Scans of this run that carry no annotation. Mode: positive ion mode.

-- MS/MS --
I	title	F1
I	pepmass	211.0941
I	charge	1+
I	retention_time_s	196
81.0705 = 10; 85.0289 = 6
85.0652 = 6; 93.0701 = 5
95.0496 = 9; 95.0861 = 7
97.0653 = 6; 105.0705 = 8
119.0860 = 10; 123.0429 = 5
133.1014 = 7; 147.1171 = 14
151.1118 = 4; 157.1019 = 6
165.1270 = 7; 175.1118 = 8
193.1230 = 12; 211.0941 = 100

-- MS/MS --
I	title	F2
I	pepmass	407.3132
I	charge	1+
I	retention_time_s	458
67.0551 = 7; 80.9481 = 5
81.0705 = 10; 81.1034 = 4
93.0707 = 4; 95.0860 = 9
97.1015 = 5; 107.0863 = 6
108.0252 = 4; 109.1019 = 6
121.1014 = 10; 135.1170 = 9
149.1328 = 5; 165.2015 = 5
389.3423 = 13; 407.3134 = 100

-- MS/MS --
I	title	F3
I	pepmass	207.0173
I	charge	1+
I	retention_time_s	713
115.9643 = 100; 116.9721 = 7
133.9747 = 47; 156.9906 = 7
165.9909 = 8; 184.0015 = 13

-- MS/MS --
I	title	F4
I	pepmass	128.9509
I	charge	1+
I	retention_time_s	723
59.9310 = 12; 69.9342 = 5
77.0017 = 9; 85.0075 = 52
86.0070 = 100; 87.9447 = 2
94.0127 = 9; 95.0122 = 14
97.0158 = 4; 105.9550 = 3
111.9687 = 27; 118.9677 = 12
120.9653 = 2; 122.0195 = 35
123.9657 = 5

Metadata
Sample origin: Homo sapiens
Instrument: Q Exactive
Study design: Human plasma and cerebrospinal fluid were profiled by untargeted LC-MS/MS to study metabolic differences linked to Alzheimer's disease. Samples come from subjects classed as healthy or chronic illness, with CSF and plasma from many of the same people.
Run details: method: C18 reverse phase, positive mode, Q Exactive; material: cerebrospinal fluid; extract: methanol-water (4:1); clinical group: healthy
Title: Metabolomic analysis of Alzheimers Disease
